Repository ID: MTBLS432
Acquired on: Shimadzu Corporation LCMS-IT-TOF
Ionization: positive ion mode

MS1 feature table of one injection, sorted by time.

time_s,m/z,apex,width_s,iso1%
693,102.181,6.6e4,5,-
693,149.021,6.2e4,44,-
694,146.077,1.5e5,27,-
694,129.056,1.2e5,5,-
694,120.019,6.3e4,12,-
694,170.039,3.1e4,4,-
695,104.541,6.6e4,9,-
695,185.118,3.8e4,10,-
696,102.252,1.3e5,161,-
696,136.042,9.9e4,9,-
696,194.079,8.0e4,12,-
696,133.531,3.9e4,10,-
697,139.016,1.7e5,19,-
697,114.555,8.6e4,15,-
697,118.520,6.2e4,7,-
697,110.407,2.3e4,12,-
697,194.121,1.9e4,10,-
698,83.392,1.0e5,16,-
698,196.010,7.4e4,8,-
698,137.985,6.9e4,29,-
698,139.987,4.3e4,7,-
698,97.984,3.3e4,14,-
699,160.094,1.7e5,13,-
699,182.986,1.7e5,9,-
699,64.013,4.9e4,7,-
699,61.231,2.0e4,10,-
700,110.212,4.3e4,76,-
700,158.023,2.6e4,8,-
701,172.095,1.1e5,5,-
701,110.249,2.6e4,7,-
702,109.019,1.6e5,14,-
702,124.046,2.3e4,11,-
703,174.111,1.8e5,10,-
703,120.022,1.3e5,18,-
703,70.508,1.2e5,7,-
703,113.533,7.9e4,9,-
704,151.038,8.1e4,11,-
704,170.044,7.3e4,10,-
704,144.982,5.3e4,8,-
704,119.023,4.6e4,4,-
704,61.213,3.0e4,97,-
705,83.267,2.0e5,222,-
705,141.552,6.9e4,18,-
705,81.042,3.3e4,9,-
706,132.099,5.6e4,9,-
706,149.021,5.1e4,9,-
707,101.885,3.5e4,16,-
707,179.010,2.3e4,8,-
708,143.040,2.1e5,9,-
708,184.080,4.4e4,6,-
711,154.987,2.0e5,30,-
711,114.556,9.7e4,12,-
712,120.024,9.9e4,4,-
712,104.546,5.6e4,8,-
713,102.178,3.3e4,12,-
714,83.163,1.1e5,318,-
714,64.011,8.0e4,6,-
714,128.070,3.3e4,14,-
716,129.054,1.4e5,6,-
717,73.531,1.7e5,4,-
717,182.985,1.6e5,18,-
717,160.099,1.1e5,7,-
717,90.005,4.0e4,7,-
719,154.988,1.8e5,18,-
719,174.103,1.6e5,10,-
719,113.019,8.8e4,10,-
719,137.985,8.8e4,26,-
719,161.082,5.6e4,15,-
719,81.043,4.3e4,7,-
719,122.800,2.0e4,5,-
720,139.051,4.3e4,6,-
721,146.079,1.9e5,15,-
721,130.084,1.5e5,8,-
721,83.397,6.3e4,18,-
721,171.147,4.1e4,10,-
721,151.032,4.1e4,10,-
721,64.016,4.0e4,6,-
722,95.042,1.6e5,10,-
722,131.037,3.0e4,7,-
723,101.064,7.5e4,10,-
723,90.504,6.6e4,20,-
724,145.042,1.8e5,6,-
724,102.440,1.2e5,7,-
724,163.130,9.7e4,29,-
724,137.039,8.9e4,6,-
724,172.094,4.4e4,14,-
726,139.017,2.0e5,12,-
726,118.069,1.7e5,8,-
726,165.060,6.4e4,7,-
726,162.045,6.1e4,11,-
726,149.021,3.9e4,12,-
727,154.991,1.8e5,9,-
727,182.987,1.6e5,10,-
727,119.024,5.0e4,18,-
727,190.044,3.6e4,11,-
727,110.407,2.3e4,28,-
728,143.038,2.0e5,5,-
728,160.095,1.4e5,19,-
728,121.535,7.3e4,5,-
729,164.044,1.5e5,8,-
